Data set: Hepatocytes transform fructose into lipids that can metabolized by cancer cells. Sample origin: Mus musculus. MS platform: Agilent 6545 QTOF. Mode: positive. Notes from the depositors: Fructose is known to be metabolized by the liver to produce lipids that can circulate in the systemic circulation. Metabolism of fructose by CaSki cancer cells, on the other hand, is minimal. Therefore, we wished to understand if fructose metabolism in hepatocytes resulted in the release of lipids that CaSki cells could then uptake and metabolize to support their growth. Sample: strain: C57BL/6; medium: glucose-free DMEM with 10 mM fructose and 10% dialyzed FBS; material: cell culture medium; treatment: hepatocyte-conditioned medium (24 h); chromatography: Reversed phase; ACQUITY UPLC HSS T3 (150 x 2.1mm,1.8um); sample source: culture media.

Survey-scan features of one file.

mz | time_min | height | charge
616.5 | 8.98 | 3.3e2 | -
804.5 | 8.99 | 5.5e2 | -
672.4 | 9.00 | 3.3e2 | -
281.3 | 9.00 | 2.8e2 | -
632.8 | 9.01 | 4.3e2 | -
597.4 | 9.04 | 3.5e2 | -
535.4 | 9.09 | 4.2e2 | -
660.6 | 9.11 | 4.9e2 | -
574.4 | 9.11 | 4.0e2 | -
1166.7 | 9.11 | 3.5e2 | -
440.4 | 9.12 | 3.2e2 | -
484.4 | 9.14 | 4.3e2 | -
265.3 | 9.14 | 4.1e2 | -
616.5 | 9.16 | 3.4e2 | -
1122.7 | 9.16 | 3.3e2 | -
224.9 | 9.16 | 3.1e2 | -
1012.7 | 9.17 | 4.5e2 | -
257.3 | 9.17 | 4.2e2 | -
456.8 | 9.18 | 3.8e2 | -
682.8 | 9.20 | 3.2e2 | -
748.8 | 9.22 | 5.5e2 | -
858.7 | 9.23 | 2.9e2 | -
936.6 | 9.24 | 3.3e2 | -
528.4 | 9.24 | 3.2e2 | -
786.8 | 9.24 | 2.4e2 | -
716.4 | 9.29 | 3.7e2 | -
836.8 | 9.31 | 4.3e2 | -
704.5 | 9.31 | 3.1e2 | -
484.4 | 9.31 | 4.8e2 | -
864.5 | 9.31 | 2.8e2 | -
654.8 | 9.34 | 2.7e2 | -
440.4 | 9.34 | 2.7e2 | -
748.8 | 9.35 | 6.4e2 | -
836.7 | 9.35 | 3.9e2 | -
257.3 | 9.35 | 3.4e2 | -
1166.7 | 9.37 | 3.4e2 | -
836.7 | 9.39 | 4.5e2 | -
858.7 | 9.39 | 3.1e2 | -
704.5 | 9.42 | 3.5e2 | -
1034.7 | 9.42 | 2.8e2 | -
572.4 | 9.43 | 3.9e2 | -
456.8 | 9.43 | 3.6e2 | -
163.1 | 9.45 | 3.5e2 | -
672.4 | 9.45 | 2.7e2 | -
244.2 | 9.46 | 6.3e2 | -
892.5 | 9.46 | 3.9e2 | -
181.2 | 9.47 | 5.5e2 | -
209.2 | 9.47 | 3.4e2 | -
266.2 | 9.48 | 5.7e2 | -
257.3 | 9.48 | 2.8e2 | -
175.1 | 9.49 | 6.0e2 | -
211.2 | 9.50 | 6.5e2 | -
227.2 | 9.50 | 4.4e2 | -
226.2 | 9.50 | 5.4e2 | -
1144.7 | 9.50 | 3.9e2 | -
858.7 | 9.50 | 3.2e2 | -
453.2 | 9.51 | 4.3e2 | -
554.3 | 9.51 | 3.7e2 | -
892.5 | 9.53 | 3.1e2 | -
716.4 | 9.54 | 3.6e2 | -
724.4 | 9.58 | 4.5e2 | -
682.8 | 9.59 | 2.8e2 | -
1144.7 | 9.60 | 3.9e2 | -
848.5 | 9.61 | 3.6e2 | -
808.8 | 9.66 | 2.3e2 | -
864.5 | 9.71 | 2.7e2 | -
716.4 | 9.74 | 3.4e2 | -
448.4 | 9.74 | 3.2e2 | -
858.7 | 9.74 | 3.1e2 | -
334.3 | 9.74 | 5.0e2 | -
924.8 | 9.75 | 3.7e2 | -
224.9 | 9.76 | 4.1e2 | -
540.3 | 9.77 | 4.3e2 | -
632.8 | 9.78 | 3.6e2 | -
637.4 | 9.78 | 3.0e2 | -
572.4 | 9.78 | 2.9e2 | -
214.9 | 9.79 | 4.2e2 | -
726.8 | 9.79 | 3.3e2 | -
748.8 | 9.80 | 5.8e2 | -
703.5 | 9.80 | 4.0e2 | -
588.8 | 9.80 | 2.8e2 | -
908.6 | 9.80 | 2.6e2 | -
936.6 | 9.81 | 3.3e2 | -
408.3 | 9.85 | 3.7e2 | -
672.4 | 9.85 | 2.9e2 | -
678.5 | 9.85 | 2.7e2 | -
659.5 | 9.86 | 4.6e2 | -
740.4 | 9.88 | 3.9e2 | -
484.4 | 9.89 | 2.8e2 | -
936.6 | 9.91 | 3.4e2 | -
632.8 | 9.94 | 3.9e2 | -
660.0 | 9.94 | 3.6e2 | -
682.8 | 9.94 | 3.3e2 | -
682.0 | 9.97 | 3.6e2 | -
638.0 | 9.99 | 3.7e2 | -
236.9 | 9.99 | 4.3e2 | -
224.9 | 10.00 | 2.9e2 | -
1034.7 | 10.02 | 3.4e2 | -
748.8 | 10.04 | 5.0e2 | -
936.6 | 10.05 | 2.3e2 | -
